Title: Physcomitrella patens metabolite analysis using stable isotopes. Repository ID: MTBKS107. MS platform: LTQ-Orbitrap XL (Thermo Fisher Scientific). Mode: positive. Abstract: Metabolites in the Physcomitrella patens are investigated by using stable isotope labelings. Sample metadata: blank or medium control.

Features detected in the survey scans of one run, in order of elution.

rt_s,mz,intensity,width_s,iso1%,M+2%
1550,300.180,1.3e4,46,-,-
1550,358.295,1.1e4,10,-,-
1550,188.637,3.8e3,159,-,-
1550,275.204,3.7e3,27,-,-
1550,188.627,3.6e3,479,-,-
1550,188.615,3.4e3,913,-,-
1553,314.196,8.7e3,32,-,-
1553,223.067,8.5e3,27,-,-
1553,480.316,4.5e3,158,-,-
1553,578.571,3.2e3,22,-,-
1555,211.144,3.6e3,12,-,-
1560,368.228,7.6e3,81,-,-
1560,344.206,6.8e3,273,-,-
1560,198.073,5.7e3,68,-,-
1560,211.133,5.5e3,92,-,-
1560,578.553,4.3e3,27,-,-
1560,218.138,3.8e3,24,-,-
1560,320.243,3.4e3,95,-,-
1560,258.206,3.2e3,32,-,-
1563,284.058,8.1e3,10,-,-
1563,110.521,6.2e3,20,-,-
1563,426.269,5.3e3,120,-,-
1563,331.320,3.3e3,154,-,-
1565,272.149,3.6e3,41,-,-
1565,245.138,3.3e3,66,-,-
1568,200.032,3.4e3,167,-,-
1570,299.912,3.6e3,98,-,-
1570,239.127,3.1e3,27,-,-
1575,248.164,6.1e3,24,-,-
1575,188.625,4.1e3,70,-,-
1575,188.644,3.8e3,227,-,-
1575,143.039,3.5e3,143,-,-
1575,223.052,3.3e3,37,-,-
1575,578.746,3.1e3,20,-,-
1575,152.995,3.1e3,100,-,-
1577,176.013,9.3e3,986,-,-
1577,657.226,3.6e3,549,-,-
1577,230.175,3.5e3,15,-,-
1577,195.095,3.4e3,71,-,-
1577,295.226,3.2e3,131,-,-
1580,223.058,9.5e3,24,-,-
1580,578.697,3.6e3,20,-,-
1582,180.159,1.4e4,15,-,-
1582,107.070,1.3e4,12,-,-
1582,130.008,1.2e4,874,-,-
1582,392.373,3.1e3,59,-,-
1585,382.243,4.6e3,111,-,-
1585,293.196,4.0e3,737,-,-
1590,392.228,6.1e3,178,-,-
1592,187.959,6.6e3,80,-,-
1592,368.264,4.5e3,267,-,-
1592,197.992,3.7e3,661,-,-
1592,197.081,3.7e3,259,-,-
1595,224.988,3.3e3,328,-,-
1597,110.522,4.7e3,27,-,-
1599,274.165,8.6e3,39,-,-
1599,326.253,6.2e3,51,-,-
1599,303.199,5.5e3,36,-,-
1599,157.122,3.4e3,48,-,-
1602,422.238,7.7e3,14,-,-
1602,394.207,3.8e3,39,-,-
1604,309.227,1.5e4,44,17,-
1604,354.285,1.4e4,34,-,-
1604,374.217,8.6e3,293,-,-
1604,327.008,3.4e3,49,-,-
1604,195.097,3.3e3,29,-,-
1607,388.317,1.2e4,14,27,-
1607,245.988,1.1e4,112,-,-
1607,325.248,8.0e3,14,-,-
1607,198.074,5.5e3,53,-,-
1607,145.035,4.6e3,196,-,-
1607,578.388,4.4e3,19,-,-
1607,171.101,3.9e3,289,-,-
1607,150.058,3.5e3,113,-,-
1609,362.217,1.4e4,258,-,-
1609,289.042,1.2e4,112,-,-
1609,280.212,8.0e3,29,-,-
1609,257.138,4.8e3,56,-,-
1611,436.309,8.9e3,124,-,-
1619,223.059,1.3e4,29,-,-
1619,195.084,1.3e4,38,-,-
1619,448.254,4.7e3,410,-,-
1619,230.175,3.6e3,91,-,-
1621,225.068,3.1e3,63,-,-
1623,182.988,3.2e3,24,-,-
1623,182.981,3.2e3,19,-,-
1626,133.086,8.3e3,14,-,-
1626,145.122,7.9e3,12,-,-
1626,240.123,6.4e3,9,-,-
1626,260.089,5.5e3,119,-,-
1626,140.962,3.5e3,201,-,-
1626,130.086,3.4e3,17,-,-
1626,346.186,3.4e3,219,-,-
1628,223.060,1.1e4,29,-,-
1628,252.208,5.2e3,12,-,-
1628,229.143,4.6e3,180,-,-
1628,815.213,4.5e3,541,-,-
1630,223.067,1.7e4,51,-,-
1630,188.626,4.0e3,495,-,-
1630,186.959,3.7e3,19,-,-
1630,171.151,3.5e3,17,-,-
1633,304.175,1.4e4,36,-,-
1635,187.959,5.6e3,133,-,-
1638,422.337,1.7e4,22,28,-
1638,440.348,6.3e3,22,-,-
1638,198.074,5.1e3,70,-,-
1640,110.522,5.7e3,48,-,-
1640,110.008,4.9e3,174,-,-
1640,213.159,3.1e3,227,-,-
1643,418.280,9.2e3,133,-,-
1643,258.170,3.3e3,80,-,-
1645,195.091,1.0e4,58,-,-
1645,200.978,3.7e3,137,-,-
1645,197.992,3.6e3,65,-,-
1652,168.123,3.3e3,41,-,-
1655,242.073,3.6e3,293,-,-
1657,356.290,1.5e4,10,-,-
1657,311.233,9.6e3,7,-,-
1657,190.995,6.0e3,99,-,-
1657,110.521,4.1e3,12,-,-
1660,578.461,3.8e3,15,-,-
1660,290.232,3.4e3,24,-,-
1662,578.498,4.2e3,29,-,-
1664,268.212,1.3e4,14,-,-
1667,188.639,3.8e3,63,-,-
1667,482.296,3.4e3,116,-,-
1667,370.225,3.3e3,17,-,-
1669,110.522,6.0e3,12,-,-
1669,432.969,4.7e3,14,-,-
1669,522.327,3.4e3,56,-,-
1669,161.469,3.1e3,31,-,-
1672,356.290,1.1e4,10,-,-
1674,258.206,3.3e3,22,-,-
1676,390.212,4.7e3,157,-,-
1676,361.241,4.0e3,58,-,-
1676,159.964,3.5e3,19,-,-
1676,168.513,3.4e3,10,-,-
1679,559.443,4.5e3,22,-,-
1681,360.201,1.2e4,46,-,-
1681,272.185,6.9e3,53,-,-
1681,316.175,3.2e3,198,-,-
1684,360.238,1.7e4,51,-,-
1684,195.092,7.7e3,26,-,-
1684,241.143,3.4e3,113,-,-
1686,304.211,1.6e4,50,-,-
1686,223.068,1.6e4,14,-,-
1686,223.058,1.2e4,36,-,-
1686,195.091,1.2e4,43,-,-
1686,110.521,5.9e3,12,-,-
1686,259.154,4.2e3,46,-,-
1686,578.354,4.1e3,29,-,-
1688,578.397,3.4e3,14,-,-
1688,293.211,3.3e3,157,-,-
1696,230.984,3.2e3,17,-,-
1696,227.164,3.2e3,43,-,-
1698,375.321,3.9e3,12,-,-
1698,190.071,3.5e3,39,-,-
1701,180.159,3.4e3,121,-,-
1701,244.154,3.1e3,31,-,-
1703,286.165,1.8e4,12,-,-
1705,262.201,7.0e3,17,-,-
1705,371.224,4.4e3,234,-,-
1705,188.626,4.2e3,720,-,-
1705,312.802,3.4e3,36,-,-
1705,167.055,3.4e3,36,-,-
1705,378.035,3.2e3,208,-,-
1708,434.293,1.5e4,232,27,-
1710,223.059,1.6e4,26,-,-
1710,195.084,1.1e4,48,-,-
1710,420.295,3.8e3,97,-,-
1710,339.991,3.4e3,285,-,-
1713,392.300,3.3e3,53,-,-
1715,438.269,5.0e3,150,-,-
1715,195.084,4.6e3,24,-,-
1717,223.067,1.8e4,17,-,-
1717,161.469,4.4e3,19,-,-
1717,195.078,3.4e3,17,-,-
1720,122.964,1.1e4,890,-,-
1720,110.521,6.7e3,19,-,-
1720,195.095,3.3e3,51,-,-
1720,346.186,3.3e3,41,-,-
1722,306.058,1.4e4,344,-,-
1722,330.191,5.3e3,152,-,-
1722,207.032,4.5e3,82,-,-
1722,188.624,4.0e3,669,-,-
1722,110.008,3.9e3,29,-,-
1722,578.557,3.5e3,31,-,-
1725,171.034,1.1e4,727,-,-
1725,225.066,7.2e3,260,-,-
1725,347.085,6.7e3,191,-,-
1725,109.022,5.1e3,213,-,-
1725,188.621,3.6e3,859,-,-
1727,376.305,3.3e3,17,-,-
1729,309.206,4.3e3,314,-,-
1729,197.993,3.3e3,24,-,-
1732,406.243,9.7e3,565,-,-
1732,198.075,5.7e3,48,-,-
1732,130.521,4.1e3,171,-,-
1734,274.165,1.2e4,19,-,-
1734,110.521,7.1e3,22,-,-
1734,434.238,4.0e3,599,-,-
1734,578.526,3.5e3,29,-,-
1734,393.267,3.2e3,19,-,-
1734,239.164,3.1e3,60,-,-
1737,405.267,5.4e3,65,-,-
1739,219.174,1.0e4,10,-,-
1739,331.320,3.1e3,72,-,-
1739,176.972,3.1e3,179,-,-
1741,378.212,5.9e3,53,-,-
1741,348.274,4.3e3,73,-,-
1741,284.185,3.6e3,17,-,-
1741,286.201,3.5e3,172,-,-
1741,424.254,3.5e3,211,-,-
1741,268.175,3.3e3,32,-,-
1744,190.995,8.0e3,15,-,-
1744,419.278,5.3e3,10,-,-
1744,188.623,4.4e3,537,-,-
1744,460.254,3.9e3,419,-,-
1744,188.615,3.8e3,373,-,-
1746,294.242,1.6e4,7,-,-
1746,186.930,6.8e3,659,-,-
1746,578.615,4.3e3,17,-,-
1746,278.196,3.8e3,157,-,-
1749,223.067,1.3e4,10,-,-
1749,348.201,1.0e4,111,-,-
1749,349.241,3.9e3,104,-,-
1749,152.016,3.2e3,44,-,-
1751,360.150,5.2e3,410,-,-
1754,273.169,5.0e3,22,-,-
1756,230.175,1.6e4,10,-,-
1756,275.233,1.0e4,10,-,-
1756,198.076,4.0e3,15,-,-
1758,223.075,3.4e3,22,-,-
1763,276.217,4.0e3,32,-,-
1763,367.269,3.5e3,39,-,-
1763,199.133,3.1e3,97,-,-
1766,294.242,1.0e4,12,-,-
1766,384.295,8.1e3,29,-,-
1766,195.082,5.9e3,34,-,-
1766,186.981,4.1e3,208,-,-
1768,200.995,1.4e4,135,-,-
1768,250.216,1.3e4,10,-,-
1768,219.174,1.1e4,15,-,-
1768,432.277,4.4e3,213,-,-
1771,308.222,8.8e3,9,-,-
1771,284.185,3.8e3,12,-,-
1771,188.650,3.4e3,283,-,-
1771,168.123,3.1e3,135,-,-
1775,316.248,9.9e3,17,-,-
1778,223.073,5.6e3,63,-,-
1778,195.095,3.6e3,22,-,-
1778,505.099,3.4e3,268,-,-
1778,578.444,3.2e3,34,-,-
1778,328.211,3.2e3,51,-,-
1780,223.059,1.3e4,58,-,-
1780,253.179,6.4e3,31,-,-
1783,281.051,6.6e3,106,-,-
1787,188.625,4.1e3,642,-,-
1790,223.059,1.0e4,12,-,-
1790,388.233,8.2e3,728,-,-
1790,195.083,5.3e3,41,-,-
1790,292.211,4.0e3,65,-,-
1795,174.128,1.1e4,1323,-,-
1795,110.522,5.9e3,82,-,-
1795,328.915,3.4e3,121,-,-
1797,320.243,5.9e3,53,-,-
1797,364.342,3.4e3,139,-,-
1800,200.164,6.0e3,22,-,-
1800,245.222,5.3e3,17,-,-
1802,478.364,1.7e4,12,-,-
1804,550.286,4.3e3,15,-,-
1804,505.227,4.2e3,15,-,-
1804,578.610,4.1e3,22,-,-
1807,522.254,6.3e3,14,-,-
1807,223.073,4.4e3,48,-,-
1807,353.214,4.3e3,252,-,-
1807,250.038,3.5e3,70,-,-
1807,340.999,3.4e3,165,-,-
1809,334.237,1.5e4,10,-,-
1812,326.065,4.8e3,295,-,-
1814,306.242,1.9e4,10,-,-
1814,293.196,6.2e3,34,-,-
1814,130.521,3.4e3,56,-,-
1817,338.253,8.8e3,36,-,-
1817,187.959,5.4e3,68,-,-
1817,372.319,4.9e3,350,-,-
1817,188.630,4.3e3,425,-,-
1819,225.043,1.0e4,322,-,-
1819,578.592,3.9e3,19,-,-
1819,195.094,3.7e3,27,-,-
1819,205.523,3.4e3,65,-,-
1821,400.233,3.5e3,82,-,-
1821,269.174,3.2e3,99,-,-
1824,311.037,4.2e3,356,-,-
1829,195.083,8.3e3,44,-,-
1834,223.067,1.7e4,63,-,-
1834,223.059,1.4e4,63,-,-
1834,207.029,6.3e3,63,-,-
1834,188.633,4.1e3,39,-,-
1836,421.262,3.6e3,178,-,-
1836,332.279,3.5e3,193,-,-
1836,464.358,3.4e3,211,-,-
1838,219.174,1.1e4,12,-,-
1838,110.521,5.1e3,22,-,-
1838,207.032,4.4e3,75,-,-
1838,334.258,4.2e3,80,-,-
1838,377.038,3.9e3,356,-,-
1838,195.092,3.8e3,24,-,-
1841,223.051,4.2e3,26,-,-
1841,223.077,3.8e3,126,-,-
1845,284.185,5.5e3,36,-,-
1845,534.052,4.1e3,297,-,-
1848,150.014,3.5e3,65,-,-
1848,289.164,3.3e3,10,-,-
1850,190.995,6.3e3,100,-,-
1850,430.243,3.6e3,500,-,-
1853,300.217,5.8e3,58,-,-
1853,480.280,4.0e3,407,-,-
1853,255.195,3.5e3,58,-,-
1855,300.253,8.3e3,15,-,-
1855,223.118,3.4e3,71,-,-
1855,128.107,3.1e3,122,-,-
1860,110.522,5.4e3,66,-,-
1860,223.073,5.0e3,48,-,-
1860,223.046,3.2e3,29,-,-
1863,260.185,3.5e3,56,-,-
1863,378.035,3.3e3,119,-,-
1865,358.222,5.9e3,125,-,-
1865,478.264,3.6e3,159,-,-
1865,550.322,3.5e3,34,-,-
1865,197.081,3.2e3,34,-,-
1867,188.623,4.1e3,196,-,-
1867,480.942,3.5e3,66,-,-
1867,102.128,3.1e3,105,-,-
1870,128.951,7.3e3,616,-,-
1870,223.071,6.4e3,44,-,-
1870,110.008,4.1e3,131,-,-
1872,102.034,8.0e3,32,-,-
1872,201.992,5.7e3,61,-,-
1872,259.050,4.5e3,194,-,-
1872,176.972,3.8e3,15,-,-
1872,107.070,3.2e3,148,-,-
1875,223.069,1.1e4,44,-,-
1875,271.213,7.4e3,10,-,-
1877,336.238,9.5e3,151,-,-
1877,490.265,4.2e3,71,-,-
1877,223.052,4.0e3,36,-,-
1877,384.322,3.9e3,17,-,-
1877,219.174,3.7e3,19,-,-
1877,339.264,3.3e3,15,-,-
1877,368.264,3.2e3,141,-,-
1877,328.915,3.1e3,32,-,-
1880,402.248,9.8e3,438,-,-
1880,215.175,7.3e3,10,-,-
1880,226.159,3.7e3,528,-,-
1880,400.233,3.3e3,123,-,-
1880,293.211,3.3e3,145,-,-
1882,391.252,3.7e3,98,-,-
1884,302.020,4.4e3,102,-,-
1884,229.143,3.4e3,112,-,-
1884,360.274,3.1e3,41,-,-
1887,198.070,5.7e3,61,-,-
1887,188.638,4.2e3,479,-,-
1887,578.481,3.9e3,19,-,-
1887,578.495,3.2e3,12,-,-
1892,226.180,1.3e4,12,-,-
1892,130.521,3.6e3,73,-,-
1892,364.269,3.3e3,138,-,-
1892,306.999,3.1e3,70,-,-
1894,195.084,7.2e3,32,-,-
1901,331.916,3.6e3,79,-,-
1901,178.990,3.3e3,54,-,-
1901,365.236,3.3e3,39,-,-
1901,449.294,3.2e3,83,-,-
1904,258.170,4.0e3,27,-,-
1904,241.143,3.4e3,142,-,-
1906,504.280,3.2e3,123,-,-
1909,281.051,1.0e4,156,-,-
1909,420.295,4.2e3,435,-,-
1909,325.201,3.3e3,12,-,-
1909,255.195,3.2e3,52,-,-
1911,302.232,8.3e3,20,-,-
1914,286.201,9.9e3,27,-,-
1914,548.306,3.8e3,201,-,-
1914,186.981,3.7e3,59,-,-
1914,342.227,3.5e3,49,-,-
1916,442.337,7.9e3,32,-,-
1916,152.995,4.1e3,335,-,-
1916,219.174,4.1e3,12,-,-
1916,169.086,3.7e3,283,-,-
1916,241.180,3.5e3,61,-,-
1916,578.624,3.2e3,17,-,-
1916,278.196,3.2e3,64,-,-
1919,350.269,1.9e4,10,-,-
1919,404.228,5.7e3,721,-,-
1919,110.521,5.1e3,10,-,-
1919,187.959,3.8e3,42,-,-
1919,421.317,3.2e3,78,-,-
1923,292.263,1.2e4,10,-,-
1926,144.138,4.8e3,10,-,-
